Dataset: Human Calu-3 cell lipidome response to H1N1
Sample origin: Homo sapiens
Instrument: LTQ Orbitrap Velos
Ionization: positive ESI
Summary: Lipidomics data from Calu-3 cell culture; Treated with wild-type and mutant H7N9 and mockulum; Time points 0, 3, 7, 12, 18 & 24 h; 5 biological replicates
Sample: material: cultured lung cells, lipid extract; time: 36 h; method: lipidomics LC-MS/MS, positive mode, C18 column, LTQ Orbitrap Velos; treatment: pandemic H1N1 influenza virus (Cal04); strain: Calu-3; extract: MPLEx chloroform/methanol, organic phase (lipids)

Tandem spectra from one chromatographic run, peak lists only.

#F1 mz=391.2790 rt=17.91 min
{"mz": [113.087,148.913,167.054,259.224,260.276,261.127,278.295,279.100,279.833,293.215,359.227,373.296,374.235], "rel_int": [27,94,15,1,3,22,3,100,1,2,1,7,2]}

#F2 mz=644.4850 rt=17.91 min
{"mz": [97.100,99.115,111.115,113.131,117.089,127.146,131.068,133.084,135.100,161.115,169.193,175.094,177.109,221.135,257.243,283.172,301.268,371.234], "rel_int": [4,3,4,1,11,1,4,100,2,1,3,1,25,3,4,1,2,1]}

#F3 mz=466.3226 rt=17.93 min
{"mz": [104.106,124.998,181.023,184.070,240.096,325.269,466.321], "rel_int": [25,2,6,10,11,4,100]}

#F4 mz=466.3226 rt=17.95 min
{"mz": [104.018,125.073,180.949,184.095,239.997,312.279,325.246,381.163,388.070,402.751,407.293,408.425,421.407,430.663,434.174,448.375,449.324,457.827], "rel_int": [36,4,25,22,28,3,100,4,5,4,9,3,10,4,12,26,65,4]}

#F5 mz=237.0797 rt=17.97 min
{"mz": [91.053,105.032,116.966,117.068,118.982,133.063,134.977,152.987,195.033,227.922], "rel_int": [2,1,100,4,1,12,10,3,68,1]}

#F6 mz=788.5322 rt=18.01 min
{"mz": [341.420,461.324,504.156,506.394,531.459,532.169,595.645,603.588,604.208,631.463,698.605,703.151,716.383,730.513,745.043,768.963,770.321,771.690], "rel_int": [7,13,9,7,14,7,10,100,10,10,6,9,10,18,12,7,34,18]}

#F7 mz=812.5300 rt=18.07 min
{"mz": [207.923,208.793,324.937,441.307,454.330,528.391,546.410,548.336,605.612,627.636,631.264,645.641,714.610,725.508,726.371,730.777,768.535,795.190], "rel_int": [84,3,3,3,6,13,4,8,100,92,3,13,57,93,3,3,4,21]}

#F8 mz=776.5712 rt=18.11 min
{"mz": [333.354,353.263,392.367,394.048,451.659,541.422,547.465,565.236,591.559,618.310,647.069,678.728,690.309,691.502,716.463,741.755,758.662,759.609], "rel_int": [3,5,4,3,3,3,5,3,100,5,6,3,3,9,6,6,18,43]}

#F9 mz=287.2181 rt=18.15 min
{"mz": [173.054,177.041,178.093,179.042,191.074,201.153,203.222,207.262,213.166,223.007,227.070,229.128,245.221,255.244,257.304,259.273,269.257,270.284], "rel_int": [7,100,6,4,5,6,5,6,5,7,5,6,7,11,7,7,65,5]}

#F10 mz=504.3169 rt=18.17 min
{"mz": [100.964,108.043,133.084,233.090,234.094,251.101,252.104,253.262,297.062,298.063,363.284,375.166,431.228,487.293,496.567,504.324], "rel_int": [5,39,8,13,6,39,29,5,23,24,83,100,69,16,6,12]}

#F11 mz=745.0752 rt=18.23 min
{"mz": [95.048,99.079,111.079,113.058,127.014,127.074,155.068,173.078,184.070,185.073,193.059,221.054,463.207,503.022,517.037,559.047,603.523,619.067], "rel_int": [4,3,4,9,12,53,6,6,100,3,3,6,2,8,16,25,3,40]}

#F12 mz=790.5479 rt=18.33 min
{"mz": [265.216,352.416,467.196,547.425,548.449,554.264,591.443,605.525,606.453,692.662,727.312,730.897,753.579,758.327,763.302,772.568,773.596,781.919], "rel_int": [2,2,2,2,2,2,37,100,2,2,1,3,2,2,2,9,31,3]}

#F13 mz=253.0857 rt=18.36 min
{"mz": [95.084,108.925,109.100,116.966,123.115,126.935,132.961,137.131,150.954,168.981,192.999,195.033,207.208,211.027,229.920,235.166,235.201,239.916], "rel_int": [20,49,24,38,11,11,14,13,14,100,17,33,15,8,84,8,17,19]}

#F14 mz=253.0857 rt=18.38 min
{"mz": [99.055,111.088,135.087,141.121,169.148,175.074,177.018,179.180,193.089,195.002,197.204,207.209,209.145,211.072,217.135,218.793,235.232,236.174], "rel_int": [3,7,3,3,7,4,4,5,37,78,11,9,6,56,20,4,100,3]}

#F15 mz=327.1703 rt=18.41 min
{"mz": [91.053,98.983,105.032,105.068,107.048,129.068,131.084,205.098,207.114,222.100,223.108,224.975,231.113,233.032,249.124,266.983,309.159,327.168], "rel_int": [32,25,100,61,14,8,7,9,10,13,9,7,10,12,8,7,7,24]}

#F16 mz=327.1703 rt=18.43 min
{"mz": [105.040,107.116,143.121,175.036,184.153,205.106,207.080,209.058,221.078,223.073,231.168,249.036,250.946,253.227,267.072,283.138,309.192,327.171], "rel_int": [50,7,11,7,6,21,32,8,50,52,20,100,73,6,18,9,74,39]}

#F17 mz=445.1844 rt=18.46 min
{"mz": [159.082,185.106,213.219,215.077,223.025,241.151,243.121,271.236,279.054,280.956,325.210,333.009,335.136,341.096,353.247,389.119,427.264,429.183], "rel_int": [2,1,2,12,2,22,4,31,11,1,2,17,59,3,7,100,4,4]}

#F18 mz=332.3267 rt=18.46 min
{"mz": [91.053,119.084,212.234,214.249,240.265,290.243,332.326], "rel_int": [1,74,18,3,1,4,100]}

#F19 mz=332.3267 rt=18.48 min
{"mz": [119.067,121.096,139.115,176.109,212.157,214.239,221.261,223.250,243.196,246.831,256.068,268.251,272.213,289.034,290.314,304.276,314.323,315.255], "rel_int": [70,3,3,4,100,27,2,5,3,6,6,3,2,3,30,4,23,8]}

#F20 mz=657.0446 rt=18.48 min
{"mz": [95.881,110.075,133.085,181.216,185.902,189.922,334.961,372.977,390.988,445.175,478.008,511.473,572.259,620.572,640.012,657.044], "rel_int": [5,4,7,5,5,5,7,14,67,6,5,5,6,6,6,100]}

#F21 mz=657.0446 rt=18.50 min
{"mz": [341.302,391.125,537.535,541.458,559.430,572.207,575.019,597.221,598.803,600.409,601.362,612.317,613.203,614.421,638.715,639.388,645.267,651.350], "rel_int": [18,91,33,18,27,50,18,26,23,30,21,27,16,16,91,100,20,21]}

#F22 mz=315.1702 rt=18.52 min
{"mz": [105.054,116.991,121.054,187.130,193.113,195.115,196.918,198.948,205.085,227.141,237.135,241.144,254.186,255.063,269.200,297.077,298.199], "rel_int": [2,100,2,4,17,10,1,1,2,2,7,3,2,2,4,27,2]}

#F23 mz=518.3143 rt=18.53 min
{"mz": [95.084,104.106,109.100,146.980,239.233,257.244,313.269,335.253,459.241], "rel_int": [3,4,2,100,2,4,77,2,21]}

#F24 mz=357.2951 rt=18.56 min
{"mz": [113.131,114.910,132.995,225.065,227.158,235.010,237.039,245.119,247.141,268.950,297.180,299.119,301.084,311.186,315.326,339.139,340.191,341.022], "rel_int": [8,39,31,8,18,4,7,100,7,5,8,4,5,5,5,37,11,10]}

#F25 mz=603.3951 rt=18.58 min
{"mz": [95.084,97.100,107.083,109.100,111.115,121.099,123.115,135.114,135.920,146.979,215.273,263.232,267.262,307.049,313.269,319.329,459.241,518.313], "rel_int": [33,11,6,17,12,15,9,7,5,40,6,8,6,6,15,7,100,50]}

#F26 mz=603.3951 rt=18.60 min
{"mz": [489.280,518.388,529.258,539.885,543.366,545.363,546.238,559.238,585.339,586.157,591.817], "rel_int": [1,37,1,1,2,100,2,2,6,2,1]}

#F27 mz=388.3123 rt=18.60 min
{"mz": [130.860,133.084,164.063,167.011,203.787,205.076,212.801,223.049,249.129,255.230,255.286,269.244,279.110,332.136,333.060,371.220], "rel_int": [3,14,4,4,4,4,3,28,3,6,3,100,10,4,8,4]}

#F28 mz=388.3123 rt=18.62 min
{"mz": [159.143,222.102,255.241,258.222,269.308,270.163,303.040,315.110,328.327,330.246,332.357,333.095,343.085,344.160,370.190,371.234,379.240,379.863], "rel_int": [2,2,5,2,44,4,3,3,2,2,5,4,4,3,18,100,5,2]}

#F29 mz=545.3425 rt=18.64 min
{"mz": [317.147,358.307,363.124,384.251,441.343,442.387,459.165,461.030,485.268,486.373,500.710,502.838,506.923,509.241,516.799,518.475,527.302,528.393], "rel_int": [20,18,33,19,41,43,63,25,60,39,32,24,30,41,21,35,84,100]}

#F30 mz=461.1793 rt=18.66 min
{"mz": [215.203,241.244,271.251,279.153,335.188,349.098,377.048,405.143,433.162,443.311], "rel_int": [1,2,4,2,12,1,2,13,100,1]}

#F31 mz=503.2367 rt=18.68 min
{"mz": [177.088,253.042,358.769,360.210,362.314,374.793,403.362,433.285,441.152,443.383,444.441,445.449,459.111,467.415,485.338,486.347,486.989,494.734], "rel_int": [4,5,5,4,16,5,6,4,4,6,6,15,16,5,42,100,8,13]}

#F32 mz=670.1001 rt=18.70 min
{"mz": [406.354,451.321,481.057,489.298,490.272,550.086,563.995,571.551,585.167,607.232,609.395,610.217,611.391,612.120,613.308,614.371,652.276,653.397], "rel_int": [12,12,14,11,16,21,13,19,18,20,31,19,11,14,15,15,100,24]}

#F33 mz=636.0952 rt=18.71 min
{"mz": [91.959,96.859,99.043,99.079,106.871,109.063,127.073,144.887,155.068,173.078,361.439,431.329,433.153,517.036,550.912,573.063,619.063], "rel_int": [1,1,17,9,1,27,82,1,17,7,1,1,2,8,1,100,2]}

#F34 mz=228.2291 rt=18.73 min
{"mz": [88.088,96.121,97.123,102.142,116.131,121.101,128.161,130.045,152.968,156.048,164.972,169.879,182.130,183.227,186.143,193.158,210.200,211.188], "rel_int": [45,8,6,39,33,14,29,11,9,7,9,10,15,7,10,36,100,59]}

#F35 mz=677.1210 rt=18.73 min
{"mz": [146.108,146.982,177.914,184.070,229.138,250.092,263.033,411.190,515.310,580.858], "rel_int": [6,7,6,100,6,6,6,5,87,7]}

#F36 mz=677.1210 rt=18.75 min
{"mz": [184.033,327.267,473.831,515.390,557.231,564.229,616.285,617.213,619.023,620.279,621.306,631.394,641.356,646.405,656.515,658.539,659.452,668.334], "rel_int": [33,15,12,100,19,14,27,40,35,58,31,11,15,19,13,51,37,36]}

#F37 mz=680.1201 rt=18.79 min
{"mz": [303.180,359.048,479.404,518.349,535.475,575.380,578.441,595.415,619.566,620.310,624.317,628.004,635.558,644.397,653.218,662.436,663.461,672.214], "rel_int": [6,8,8,32,6,5,6,10,13,5,11,5,5,7,5,100,25,16]}

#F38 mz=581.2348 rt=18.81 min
{"mz": [495.484,505.256,516.494,517.549,518.399,521.247,522.541,523.360,525.191,526.217,534.381,535.397,536.448,562.460,563.557,564.418,565.184,571.830], "rel_int": [3,2,4,3,3,5,2,4,100,13,13,5,4,8,15,4,3,3]}

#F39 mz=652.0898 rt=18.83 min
{"mz": [96.022,111.042,115.074,120.832,125.058,143.068,150.194,171.063,219.215,283.914,284.834,312.318,341.026,463.561,547.045], "rel_int": [1,1,45,1,3,100,1,21,1,1,1,1,1,1,7]}

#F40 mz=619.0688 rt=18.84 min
{"mz": [99.043,99.079,109.063,127.074,137.057,155.068,173.078,491.023,517.037,573.063], "rel_int": [24,14,50,100,1,10,5,1,19,69]}

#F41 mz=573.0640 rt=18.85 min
{"mz": [95.048,109.063,127.073,133.084,141.853,167.977,184.070,185.074,185.988,197.936,258.206,429.231,488.306,511.212,517.037,529.217,545.068,573.063], "rel_int": [2,100,28,5,2,7,49,3,4,2,2,5,3,10,39,2,3,56]}

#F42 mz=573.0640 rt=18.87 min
{"mz": [184.032,384.237,441.413,442.673,488.338,489.161,499.336,511.176,512.405,513.311,515.442,517.129,537.322,554.445,555.440,556.523,561.158,564.649], "rel_int": [36,7,7,8,39,7,10,44,7,10,9,30,8,23,100,25,14,17]}

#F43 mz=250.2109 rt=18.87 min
{"mz": [105.033,131.116,164.918,204.136,223.974,232.072,241.984,250.210], "rel_int": [1,1,3,2,5,3,24,100]}

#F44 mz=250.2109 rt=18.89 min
{"mz": [81.062,105.112,123.128,134.139,139.099,165.089,166.167,174.166,174.936,180.136,190.106,191.063,192.170,208.181,222.259,232.143,233.168], "rel_int": [4,8,5,13,17,44,11,12,25,10,22,12,12,7,34,100,34]}

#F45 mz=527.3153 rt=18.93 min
{"mz": [135.064,191.073,385.210,397.021,398.141,439.997,442.188,454.354,468.491,469.433,484.334,492.419,495.500,509.420,510.346,511.029,518.228,519.041], "rel_int": [2,35,2,2,38,2,3,33,2,2,8,2,2,21,100,2,3,5]}

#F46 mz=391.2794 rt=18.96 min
{"mz": [71.053,113.050,148.937,163.054,167.011,215.186,261.066,279.080,313.191,319.116,331.251,333.174,335.175,349.225,359.276,363.394,373.249,374.295], "rel_int": [7,22,85,2,15,1,23,100,1,1,2,2,2,2,3,1,13,2]}

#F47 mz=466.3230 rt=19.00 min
{"mz": [104.106,124.998,181.023,184.070,240.096,466.322], "rel_int": [28,2,8,10,11,100]}

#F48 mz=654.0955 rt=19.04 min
{"mz": [144.052,171.020,172.003,172.947,569.144,595.858,609.995,636.099,637.059], "rel_int": [1,3,2,6,2,2,2,14,100]}

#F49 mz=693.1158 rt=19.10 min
{"mz": [184.055,371.155,397.164,399.234,415.267,506.261,517.324,577.620,595.368,596.476,608.171,633.498,649.457,655.854,662.356,674.790,675.566,676.551], "rel_int": [35,10,13,11,18,9,38,12,24,10,15,14,11,10,18,34,100,27]}

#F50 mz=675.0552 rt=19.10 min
{"mz": [109.100,133.084,184.070,283.014,389.140,393.333,507.084,561.145,562.152,563.146,577.324,583.962,610.955,615.037,618.212,619.208,657.043,675.054], "rel_int": [1,2,4,6,3,2,3,2,7,17,4,1,1,5,12,21,34,100]}

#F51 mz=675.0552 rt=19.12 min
{"mz": [282.966,563.145,577.297,598.185,615.047,617.086,618.370,619.213,643.017,657.068], "rel_int": [2,2,3,1,5,3,12,19,3,100]}

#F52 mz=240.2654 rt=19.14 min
{"mz": [58.064,106.031,111.115,133.109,134.059,138.059,149.192,163.037,176.190,177.213,179.967,181.202,184.073,197.185,198.216,212.207,222.251,223.200], "rel_int": [7,7,9,5,14,5,7,6,7,12,16,37,21,11,20,34,100,42]}

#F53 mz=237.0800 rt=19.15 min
{"mz": [105.032,116.966,117.068,134.977,152.987,195.033,227.922,237.081], "rel_int": [1,77,1,10,2,100,1,6]}

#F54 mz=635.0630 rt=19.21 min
{"mz": [143.135,170.028,171.085,179.075,193.245,422.764,488.280,497.520,551.176,572.411,574.410,575.176,579.155,599.374,603.304,617.313,622.208,626.107], "rel_int": [3,4,7,3,4,3,3,3,4,4,6,3,6,6,3,100,3,4]}

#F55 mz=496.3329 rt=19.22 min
{"mz": [104.106,124.998,184.070,258.106,313.269,419.249,478.322,496.332], "rel_int": [52,1,100,3,3,1,10,21]}

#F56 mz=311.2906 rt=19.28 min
{"mz": [83.070,95.125,109.084,123.092,127.162,137.092,149.134,151.117,165.110,167.176,177.118,179.220,191.138,205.204,251.305,255.315,275.330,293.282], "rel_int": [7,15,48,24,33,25,19,95,49,10,8,17,32,18,10,7,100,61]}

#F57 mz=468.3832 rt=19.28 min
{"mz": [95.084,97.100,104.106,105.109,111.116,124.998,133.084,177.109,181.023,184.070,185.075,195.119,239.145,240.097,241.099,283.170], "rel_int": [1,2,100,3,1,8,41,9,3,33,1,1,2,2,2,2]}

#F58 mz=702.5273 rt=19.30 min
{"mz": [117.089,131.069,133.084,175.094,177.109,184.071,221.135,283.170,329.954,330.956,339.285,360.967,386.979,389.027,390.029,408.041,446.051,503.300], "rel_int": [3,4,100,2,23,3,3,1,2,26,4,1,1,1,18,1,2,2]}

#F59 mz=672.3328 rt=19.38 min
{"mz": [193.026,309.193,373.215,381.358,492.294,532.131,569.307,576.169,583.694,589.892,597.377,609.275,611.482,617.238,642.816,653.351,654.303,655.487], "rel_int": [32,31,41,30,39,59,45,45,51,35,37,38,88,49,31,100,40,48]}

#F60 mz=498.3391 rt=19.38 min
{"mz": [104.106,105.109,106.109,124.998,160.058,184.070,185.074,186.075,199.130,255.228,259.109,260.111,315.276,337.021,365.016,480.328,498.338], "rel_int": [45,16,2,2,1,100,39,32,4,4,1,1,2,3,6,9,18]}

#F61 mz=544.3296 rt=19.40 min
{"mz": [104.106,146.980,184.071,187.094,283.259,339.284,361.266,364.171,485.257,544.329], "rel_int": [4,71,1,1,2,32,4,1,100,30]}

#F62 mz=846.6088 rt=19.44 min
{"mz": [543.326,562.263,564.255,627.348,639.588,660.672,661.652,663.314,743.215,748.648,759.606,761.336,776.562,786.340,787.346,788.608,828.344,829.355], "rel_int": [4,6,8,3,5,9,100,5,3,5,16,8,3,9,3,4,9,10]}

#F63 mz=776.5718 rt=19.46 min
{"mz": [177.077,184.075,465.111,515.142,516.601,574.281,591.576,673.063,682.502,691.811,702.318,719.077,732.397,758.122,758.812,759.559,762.171,767.499], "rel_int": [7,10,8,12,10,12,100,16,8,8,10,18,10,42,11,48,8,15]}

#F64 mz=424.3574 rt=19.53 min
{"mz": [111.115,113.095,133.084,151.094,177.005,177.110,195.119,199.130,227.197,230.245,233.983,239.145,252.265,270.275,342.257,350.241,365.187,406.258], "rel_int": [3,4,45,4,3,4,3,17,15,5,3,4,100,28,3,6,6,4]}

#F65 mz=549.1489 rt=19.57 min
{"mz": [116.951,184.037,207.885,429.182,443.294,444.243,461.262,462.251,489.341,491.342,493.235,503.247,505.124,513.335,530.383,531.326,532.334,540.212], "rel_int": [10,16,16,15,49,31,49,14,46,9,13,10,16,13,33,100,32,11]}

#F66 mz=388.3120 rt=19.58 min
{"mz": [101.141,112.962,133.084,160.024,177.106,224.199,250.773,254.246,269.243,328.953,329.956,375.447], "rel_int": [6,6,27,9,6,17,6,11,100,44,27,7]}

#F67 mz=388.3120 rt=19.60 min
{"mz": [131.011,181.188,183.995,194.023,194.874,230.140,258.213,269.268,275.958,313.126,328.274,330.365,343.101,360.231,361.174,370.437,371.314,386.206], "rel_int": [6,7,6,9,6,8,8,87,10,11,32,8,20,10,9,50,100,8]}

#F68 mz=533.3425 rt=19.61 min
{"mz": [91.053,93.862,103.038,105.032,115.052,118.141,133.085,147.114,193.098,333.294,375.166,376.170,391.279,392.282,431.228,432.231,488.292], "rel_int": [3,2,10,11,5,2,2,2,25,5,10,24,11,100,3,21,6]}

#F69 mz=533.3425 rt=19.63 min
{"mz": [193.131,313.100,391.377,392.298,393.026,413.339,431.114,432.386,434.665,474.353,475.217,487.306,488.386,497.386,514.714,515.520,516.538,524.669], "rel_int": [4,14,9,100,4,10,3,7,2,2,4,4,25,5,2,10,4,10]}

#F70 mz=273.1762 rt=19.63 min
{"mz": [116.967,255.170,273.177], "rel_int": [2,1,100]}

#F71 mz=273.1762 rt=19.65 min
{"mz": [71.099,82.928,107.077,128.999,159.090,175.074,177.207,187.995,189.230,201.105,203.199,211.256,219.090,227.110,231.210,245.175,255.171,256.023], "rel_int": [4,4,5,6,6,6,9,3,3,4,17,5,4,7,17,8,100,25]}

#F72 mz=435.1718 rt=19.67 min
{"mz": [98.983,165.029,183.039,207.171,207.973,208.981,210.947,222.973,223.975,224.976,228.999,431.139,433.155,435.171], "rel_int": [17,2,5,2,4,3,3,1,10,100,6,3,9,22]}

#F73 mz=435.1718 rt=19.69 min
{"mz": [183.049,207.022,208.876,210.969,229.042,293.325,305.227,320.955,322.863,324.912,379.017,399.424,415.201,416.343,417.284,418.226,431.232,433.143], "rel_int": [8,7,4,9,45,4,4,24,100,29,50,5,9,7,42,4,7,62]}

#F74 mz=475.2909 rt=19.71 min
{"mz": [255.118,283.255,355.209,363.266,415.282,416.165,417.348,419.206,433.296,434.318,439.391,445.506,447.204,456.311,457.343,458.287,459.179,460.257], "rel_int": [8,25,14,8,75,6,11,93,100,7,8,8,7,10,77,51,17,6]}
